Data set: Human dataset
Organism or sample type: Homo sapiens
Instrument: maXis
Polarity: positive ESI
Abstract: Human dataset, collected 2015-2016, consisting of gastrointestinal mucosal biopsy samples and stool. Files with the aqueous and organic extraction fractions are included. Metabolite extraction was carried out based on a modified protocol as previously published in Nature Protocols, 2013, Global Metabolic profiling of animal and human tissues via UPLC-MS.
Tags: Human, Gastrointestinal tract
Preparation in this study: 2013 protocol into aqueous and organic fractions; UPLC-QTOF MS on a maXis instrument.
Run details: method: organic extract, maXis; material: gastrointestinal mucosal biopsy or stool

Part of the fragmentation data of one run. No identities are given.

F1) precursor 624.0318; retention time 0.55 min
622.029:100 558.015:4 540.005:13 477.988:5 393.970:4

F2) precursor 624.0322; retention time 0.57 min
622.029:100 558.015:5 540.004:13 477.987:4 393.968:4

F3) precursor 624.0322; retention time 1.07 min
622.028:100 558.016:6 540.005:14 477.987:8 393.969:4

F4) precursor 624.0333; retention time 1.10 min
622.029:100 558.014:5 540.004:13 477.988:5

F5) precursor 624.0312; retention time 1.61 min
622.029:100 558.014:6 540.004:13 477.987:6 393.970:4

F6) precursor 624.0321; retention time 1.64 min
622.029:100 558.017:4 540.006:11 477.988:5 475.992:4

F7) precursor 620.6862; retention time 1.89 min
558.015:28 541.007:10 540.005:100 477.988:42 475.993:21 455.986:18 415.971:18 413.974:14 393.970:20 331.953:14

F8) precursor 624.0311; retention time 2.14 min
622.029:100 558.015:5 540.005:15 477.989:6 475.992:5

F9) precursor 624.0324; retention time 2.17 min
622.029:100 558.014:5 540.004:13 477.988:6

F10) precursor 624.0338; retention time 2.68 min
622.031:100 558.018:5 540.006:14 477.990:6 475.993:4 393.969:4

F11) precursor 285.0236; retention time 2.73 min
157.013:5 156.012:77 132.013:4 130.017:13 109.047:6 108.045:100 92.049:16

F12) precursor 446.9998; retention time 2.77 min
376.999:20 361.008:17 360.983:36 358.990:22 340.978:48 324.959:33 322.967:38 285.028:19 156.011:100 108.043:17

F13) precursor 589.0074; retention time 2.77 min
340.982:11 329.161:9 322.967:15 313.164:14 309.000:15 308.006:18 307.003:100 285.021:26 156.010:45 108.044:9

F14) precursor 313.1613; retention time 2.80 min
311.176:16 284.993:19 237.997:12 237.029:9 206.042:10 205.040:100 193.114:12 170.067:10 149.023:9 143.062:11

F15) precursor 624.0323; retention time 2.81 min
622.029:100 540.004:13 477.988:6

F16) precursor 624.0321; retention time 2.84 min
622.028:100 558.014:5 540.005:13 477.989:5 393.969:5

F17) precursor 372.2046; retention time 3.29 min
372.205:100 356.175:4 344.209:5 342.192:4 332.181:5 331.178:19 287.126:3 238.144:7 237.138:4 223.119:4

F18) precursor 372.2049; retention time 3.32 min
372.205:100 356.177:9 331.178:21 328.179:10 308.999:8 255.117:22 223.127:8 196.922:7 170.978:7 166.083:7

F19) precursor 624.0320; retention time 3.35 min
622.028:100 558.015:4 540.004:15 477.988:6 475.991:4

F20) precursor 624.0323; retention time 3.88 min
622.029:100 558.016:5 540.005:14 477.988:6 475.992:4 455.987:4

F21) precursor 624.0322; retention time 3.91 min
622.029:100 558.015:4 540.005:16 477.988:7 475.992:4 455.987:4

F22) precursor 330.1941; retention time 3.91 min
330.195:100 316.176:11 315.181:11 245.068:11 194.946:15 166.948:18 137.006:11 118.927:12 117.066:10 56.046:10

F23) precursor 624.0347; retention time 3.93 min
622.028:100 558.014:6 540.004:14 477.988:6

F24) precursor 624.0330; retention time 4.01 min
622.029:100 558.015:5 540.005:13 477.988:5 393.969:6

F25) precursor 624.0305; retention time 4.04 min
622.029:100 558.016:5 540.005:16 477.988:7 475.993:4

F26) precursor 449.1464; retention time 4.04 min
394.087:9 393.085:58 377.083:4 338.025:11 337.022:100 295.195:4 260.990:6 175.014:7 163.014:9 159.085:4

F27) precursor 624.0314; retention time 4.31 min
622.028:100 540.004:15 477.989:7 393.969:5

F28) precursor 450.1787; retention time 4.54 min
341.232:27 319.115:15 297.128:20 219.176:15 203.020:19 151.074:22 134.067:22 133.063:100 124.994:19 50.036:18

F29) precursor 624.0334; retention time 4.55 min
622.029:100 558.013:5 540.005:17 477.987:6 475.993:5 393.969:5

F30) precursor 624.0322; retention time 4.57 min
622.029:100 558.016:5 540.005:14 477.988:5 475.991:4 393.969:4

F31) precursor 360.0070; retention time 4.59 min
358.226:100 343.198:17 342.196:22 251.160:5 237.137:6 165.032:4

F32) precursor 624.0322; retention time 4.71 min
622.029:100 558.014:5 540.005:16 477.988:6

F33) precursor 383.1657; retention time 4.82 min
331.129:76 313.199:8 275.068:15 231.076:18 181.021:6 175.015:100 157.006:9 147.116:11 127.081:6 91.052:6

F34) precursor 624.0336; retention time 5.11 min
622.029:100 558.015:5 540.005:13 477.988:6 393.968:4

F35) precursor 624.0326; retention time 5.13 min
622.028:100 558.017:6 540.005:16 477.988:6 475.992:4

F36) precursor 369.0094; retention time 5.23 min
309.831:66 302.790:71 298.997:74 297.984:100 249.071:70 229.922:67 216.904:69 175.966:66 161.131:67 147.118:92

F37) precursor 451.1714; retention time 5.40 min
451.175:100 425.193:13 386.387:12 360.972:13 360.247:15 295.153:13 185.005:13 184.068:13 165.083:13 136.932:12

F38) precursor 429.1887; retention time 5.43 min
321.207:12 313.198:12 279.121:14 233.089:11 162.917:16 134.068:21 133.064:100 106.071:10 105.069:21 104.056:9

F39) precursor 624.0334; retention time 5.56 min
622.029:100 558.016:4 540.006:13 477.988:5

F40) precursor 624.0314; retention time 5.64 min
622.029:100 558.016:5 540.004:15 477.990:8 475.992:4 393.970:4

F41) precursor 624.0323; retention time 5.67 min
622.029:100 558.017:4 540.005:15 477.988:7

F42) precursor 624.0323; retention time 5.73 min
622.029:100 558.015:6 540.006:15 477.989:5

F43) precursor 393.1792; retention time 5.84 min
393.179:100 346.781:7 335.052:9 276.976:8 259.179:8 257.808:7 229.925:7 176.993:7 149.025:12 99.033:7

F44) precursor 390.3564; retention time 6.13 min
390.357:100 372.346:8 361.357:5 316.284:17 311.962:6 298.273:10 231.075:5 204.156:16 186.149:7 130.086:16

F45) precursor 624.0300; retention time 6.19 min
622.029:100 558.014:5 540.006:11 477.988:5 475.991:4 393.968:4

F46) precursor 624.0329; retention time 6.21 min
622.029:100 558.013:5 540.005:14 477.990:5 475.992:4

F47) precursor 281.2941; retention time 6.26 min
281.294:100 220.894:11 214.137:11 157.889:11 156.889:16 149.023:10 143.963:10 131.087:12 117.064:10 111.134:10

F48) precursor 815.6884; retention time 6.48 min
629.546:11 185.077:11 184.072:100 125.000:7

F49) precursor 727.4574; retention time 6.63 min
727.458:100 655.257:6 641.399:7 481.081:7 457.459:8 339.294:7 292.233:9 243.121:7 230.115:7 123.114:8

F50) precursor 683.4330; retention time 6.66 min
683.432:100 571.467:6 451.214:6 414.089:6 373.750:6 321.216:7 254.106:6 222.013:7 207.070:6 184.074:19

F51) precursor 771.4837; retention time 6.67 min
771.484:100 629.547:16 627.532:6 461.191:5 426.141:5 339.286:7 264.263:8 184.072:90 155.989:5 147.098:5

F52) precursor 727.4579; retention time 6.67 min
727.459:100 547.786:4 411.153:4 372.268:4 339.284:5 291.235:4 279.264:5 225.250:4 184.072:6 109.099:4

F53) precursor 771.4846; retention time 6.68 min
771.483:100 630.552:6 629.547:5 627.545:9 502.139:6 364.299:5 185.075:7 184.073:59 165.099:5 124.997:7

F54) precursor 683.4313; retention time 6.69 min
683.433:100 678.370:4 640.362:5 425.337:5 253.103:8 184.075:6 179.067:5 173.090:4 122.056:5 121.065:4

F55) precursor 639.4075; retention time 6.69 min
639.406:100 637.117:4 554.338:4 498.599:4 455.325:5 453.379:5 246.050:3 199.097:4 186.080:4 184.072:14

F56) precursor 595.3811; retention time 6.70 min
595.380:100 541.908:5 415.672:5 389.280:5 356.015:6 335.216:5 294.317:5 184.073:16 163.016:5 129.109:5

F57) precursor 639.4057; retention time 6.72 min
639.408:100 517.117:3 493.335:3 477.236:3 462.858:3 278.905:3 214.259:3 184.071:11 170.914:3 167.089:3

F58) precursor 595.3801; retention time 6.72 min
595.380:100 535.582:3 509.279:4 316.200:3 246.955:3 245.115:3 184.071:13 156.079:3 154.938:3 140.048:3

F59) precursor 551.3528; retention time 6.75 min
551.354:100 426.214:3 319.198:3 287.146:3 271.152:4 248.206:3 199.092:3 186.085:4 170.109:3 156.073:3

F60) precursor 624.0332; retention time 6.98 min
622.029:100 558.015:5 540.005:16 477.988:7 475.992:5 393.971:4
